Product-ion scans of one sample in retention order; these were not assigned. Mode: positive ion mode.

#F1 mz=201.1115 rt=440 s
111.087[27] 129.073[95]
147.092[5] 155.003[4]
183.122[100]

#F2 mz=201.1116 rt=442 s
101.104[3] 111.096[29]
129.102[98] 147.093[7]
183.138[100]

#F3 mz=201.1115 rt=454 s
101.124[5] 111.086[30]
129.104[100] 147.076[7]
155.020[4] 169.056[3]
183.104[95]

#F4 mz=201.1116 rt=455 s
101.121[4] 111.110[28]
129.101[96] 147.103[7]
155.039[4] 183.159[100]

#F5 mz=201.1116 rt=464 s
101.116[3] 111.117[27]
129.100[93] 147.066[7]
155.061[6] 169.069[4]
183.126[100]

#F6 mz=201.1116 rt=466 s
101.134[3] 111.101[29]
129.090[97] 147.105[6]
155.058[5] 169.114[3]
183.116[100]

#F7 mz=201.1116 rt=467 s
111.080[28] 129.046[87]
147.109[6] 155.058[7]
165.087[3] 169.028[3]
183.113[100]

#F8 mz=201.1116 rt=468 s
101.106[4] 111.081[28]
129.078[94] 147.077[7]
155.037[5] 168.998[3]
183.126[100]

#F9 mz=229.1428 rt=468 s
111.100[7] 129.103[39]
141.174[4] 142.128[4]
147.101[46] 193.132[11]
197.144[3] 211.159[100]

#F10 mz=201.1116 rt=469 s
101.066[4] 111.095[29]
129.054[96] 147.140[7]
154.995[5] 169.020[4]
183.093[100]

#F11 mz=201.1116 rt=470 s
101.116[4] 111.101[26]
129.091[99] 147.084[9]
155.047[5] 169.032[3]
183.113[100]

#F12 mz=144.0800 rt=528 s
84.088[18] 101.111[7]
102.099[6] 105.122[6]
109.010[6] 112.111[46]
116.107[14] 117.055[42]
126.157[18] 127.136[100]

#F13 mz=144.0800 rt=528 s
85.012[7] 86.044[4]
88.102[6] 98.117[39]
99.045[14] 102.069[12]
102.973[3] 110.965[6]
112.040[34] 116.142[23]
118.154[11] 126.134[15]
127.073[100] 128.161[6]

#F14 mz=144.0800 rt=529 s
84.109[10] 85.070[4]
99.126[31] 112.025[16]
116.132[16] 117.125[50]
126.030[3] 127.055[100]

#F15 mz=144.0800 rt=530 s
85.080[7] 88.034[5]
99.047[41] 101.123[7]
112.047[15] 117.066[25]
126.124[18] 127.084[100]

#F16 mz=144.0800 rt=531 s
85.081[4] 86.047[4]
98.111[13] 101.058[3]
112.107[30] 117.077[21]
127.063[100]

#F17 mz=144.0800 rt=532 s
84.044[6] 84.943[3]
99.136[26] 112.139[30]
117.137[18] 127.044[100]

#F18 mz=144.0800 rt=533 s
85.066[6] 101.067[5]
115.079[4] 117.143[42]
126.134[15] 127.088[100]

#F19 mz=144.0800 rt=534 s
84.091[8] 99.130[23]
101.006[5] 105.132[3]
112.073[24] 118.147[6]
127.083[100]

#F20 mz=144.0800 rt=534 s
98.118[23] 99.120[38]
100.130[4] 101.068[5]
102.094[4] 111.148[10]
116.081[7] 117.144[16]
127.044[100]

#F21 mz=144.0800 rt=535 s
84.117[7] 85.028[4]
99.115[29] 116.157[16]
117.160[13] 126.124[14]
127.059[100]

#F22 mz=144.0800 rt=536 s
102.130[3] 112.150[26]
117.158[18] 126.084[16]
127.100[100] 128.052[4]

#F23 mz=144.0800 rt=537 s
74.089[3] 98.085[18]
99.017[30] 102.136[5]
112.050[27] 117.073[16]
126.104[12] 127.057[100]

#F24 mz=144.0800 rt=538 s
85.007[4] 98.131[8]
100.986[6] 102.048[5]
109.004[5] 112.091[37]
117.094[16] 126.164[8]
127.097[100]

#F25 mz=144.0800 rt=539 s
88.109[5] 98.116[19]
99.042[31] 109.141[3]
111.081[4] 112.154[23]
116.130[8] 117.087[10]
126.090[11] 127.080[100]

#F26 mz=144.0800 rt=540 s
85.108[3] 88.065[7]
98.074[24] 99.089[40]
100.875[3] 102.070[4]
111.065[6] 112.106[37]
116.097[13] 117.142[10]
126.113[13] 127.060[100]

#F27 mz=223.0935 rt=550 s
135.115[4] 149.080[10]
151.107[5] 163.052[14]
165.135[23] 166.191[4]
167.117[7] 177.107[9]
178.090[16] 179.133[14]
180.221[4] 181.059[6]
187.213[4] 190.019[4]
190.934[93] 192.084[5]
193.021[11] 195.040[13]
204.061[10] 205.000[100]
207.042[5] 208.988[8]

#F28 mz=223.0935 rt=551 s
119.131[4] 139.127[5]
149.073[12] 151.015[7]
163.097[13] 164.103[4]
165.178[19] 166.215[5]
167.083[7] 177.176[15]
178.160[19] 179.138[14]
180.212[5] 181.153[7]
187.176[5] 191.001[95]
193.089[6] 195.051[12]
204.163[17] 205.064[100]
207.165[5] 209.074[10]

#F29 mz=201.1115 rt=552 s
101.060[4] 111.073[27]
129.025[90] 147.101[7]
155.003[5] 169.087[8]
171.026[4] 173.066[3]
183.040[100]

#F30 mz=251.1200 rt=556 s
147.086[5] 191.012[6]
205.016[16] 207.031[7]
209.059[4] 219.013[19]
222.996[100] 233.103[15]
237.017[4]

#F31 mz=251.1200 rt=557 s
147.068[9] 190.998[4]
204.996[19] 207.027[6]
219.065[20] 222.990[100]
233.112[17]

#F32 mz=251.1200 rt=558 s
147.050[9] 191.013[5]
205.012[21] 207.031[7]
209.036[3] 217.091[4]
218.996[20] 223.022[100]
233.117[16] 236.892[3]

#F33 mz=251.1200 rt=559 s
147.115[9] 191.054[3]
205.044[20] 207.054[6]
209.069[4] 217.105[3]
219.033[19] 223.052[100]
233.114[17]

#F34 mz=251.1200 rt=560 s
147.051[7] 191.103[6]
205.004[18] 207.030[6]
209.084[5] 217.089[3]
218.991[20] 223.009[100]
233.104[13]

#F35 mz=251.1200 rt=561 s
147.093[5] 190.953[4]
205.031[15] 207.013[6]
219.004[19] 223.043[100]
233.112[12]

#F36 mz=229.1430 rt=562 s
111.129[8] 129.103[33]
141.158[5] 147.090[45]
193.152[11] 197.038[12]
199.105[3] 201.032[4]
211.144[100]

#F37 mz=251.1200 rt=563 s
147.121[6] 191.037[5]
205.019[16] 207.037[7]
209.072[3] 219.002[19]
223.016[100] 233.118[12]

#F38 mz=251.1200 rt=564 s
147.091[4] 191.074[3]
205.023[14] 207.027[6]
209.039[4] 219.047[17]
223.013[100] 233.139[12]

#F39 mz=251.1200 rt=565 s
147.037[5] 190.964[4]
205.086[12] 207.092[6]
219.008[19] 222.995[100]
233.123[11]

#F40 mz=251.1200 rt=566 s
147.106[5] 190.990[4]
204.995[10] 207.096[6]
209.001[4] 219.005[17]
223.007[100] 233.078[11]

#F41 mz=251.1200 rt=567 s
147.101[4] 190.947[3]
204.996[10] 207.066[7]
219.034[20] 223.004[100]
233.139[10]

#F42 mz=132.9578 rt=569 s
86.086[11] 86.995[16]
88.005[5] 88.939[100]
90.061[4] 100.998[59]
105.064[15] 115.136[3]

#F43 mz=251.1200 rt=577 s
191.103[5] 205.007[5]
207.056[5] 209.084[4]
218.992[16] 223.023[100]
233.140[11]

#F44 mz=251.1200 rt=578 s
190.977[5] 204.956[7]
207.003[5] 209.053[4]
218.978[16] 223.022[100]
233.127[11]

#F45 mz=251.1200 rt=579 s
190.977[5] 205.045[6]
207.016[6] 209.011[4]
218.979[14] 223.000[100]
233.128[11]

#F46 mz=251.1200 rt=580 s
190.981[4] 204.951[5]
207.014[5] 209.081[3]
218.994[15] 223.015[100]
233.117[10]

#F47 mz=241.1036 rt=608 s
100.104[7] 132.138[13]
135.158[6] 180.154[13]
181.106[41] 183.064[8]
185.014[19] 194.064[12]
195.011[15] 197.030[22]
198.054[8] 199.104[9]
205.168[14] 209.097[100]
211.159[13] 212.144[9]
213.041[38] 222.205[20]
223.090[74] 224.024[7]
225.234[9] 226.124[8]

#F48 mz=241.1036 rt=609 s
131.176[6] 132.151[5]
179.109[35] 180.107[100]
181.123[46] 185.050[6]
193.090[11] 194.084[58]
195.101[27] 197.045[26]
205.149[5] 208.099[3]
209.131[30] 211.132[5]
213.175[15] 221.239[6]
222.132[91] 223.141[59]

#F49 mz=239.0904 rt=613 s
179.073[100] 193.071[58]
221.079[79]

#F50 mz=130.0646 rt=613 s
74.033[33] 84.120[100]
85.111[8] 86.052[14]
86.995[21] 99.074[6]
101.140[4] 112.132[30]
113.126[13]

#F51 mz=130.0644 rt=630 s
74.101[10] 84.088[100]
85.101[9] 86.053[10]
87.063[14] 98.018[6]

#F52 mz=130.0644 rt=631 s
74.056[10] 84.080[100]
85.060[3] 86.113[12]
87.045[19] 88.099[11]
98.079[9] 112.083[12]
113.065[13]

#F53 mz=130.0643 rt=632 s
74.089[51] 85.075[47]
87.098[57] 97.136[5]
98.136[28] 100.075[3]
102.094[100] 103.097[14]
111.128[3] 112.131[51]
113.144[52]

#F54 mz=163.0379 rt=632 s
89.069[8] 107.069[18]
131.007[14] 133.034[100]
134.077[8] 135.105[28]
145.070[7] 149.109[7]

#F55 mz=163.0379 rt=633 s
89.053[7] 121.077[8]
131.108[24] 133.039[100]
134.100[8] 135.049[36]
145.145[8] 149.060[9]

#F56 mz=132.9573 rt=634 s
86.110[10] 87.115[10]
88.113[8] 88.953[82]
91.115[5] 101.053[77]
105.112[100] 115.051[5]

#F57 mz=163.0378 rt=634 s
89.115[6] 107.111[17]
121.130[9] 131.011[17]
133.069[100] 134.051[7]
135.039[32] 145.121[10]
149.140[7]

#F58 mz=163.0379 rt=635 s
107.111[19] 121.105[5]
131.015[20] 133.102[100]
134.092[8] 135.082[23]
145.159[6] 149.170[12]

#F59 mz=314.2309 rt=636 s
135.136[14] 153.129[20]
255.211[100]

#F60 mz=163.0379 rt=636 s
107.129[16] 121.137[7]
131.027[17] 133.057[100]
134.110[7] 135.064[25]
145.106[9] 149.149[8]

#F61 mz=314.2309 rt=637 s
135.116[12] 153.131[21]
255.204[100]

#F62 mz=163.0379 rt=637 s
131.074[19] 133.075[100]
134.085[6] 135.088[30]
145.077[9] 149.118[9]

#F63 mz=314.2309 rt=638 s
135.158[13] 153.166[22]
255.273[100]

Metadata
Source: Homo sapiens
Acquired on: LTQ Orbitrap Velos (Thermo Scientific)
Sample: material: maternal plasma
Dataset: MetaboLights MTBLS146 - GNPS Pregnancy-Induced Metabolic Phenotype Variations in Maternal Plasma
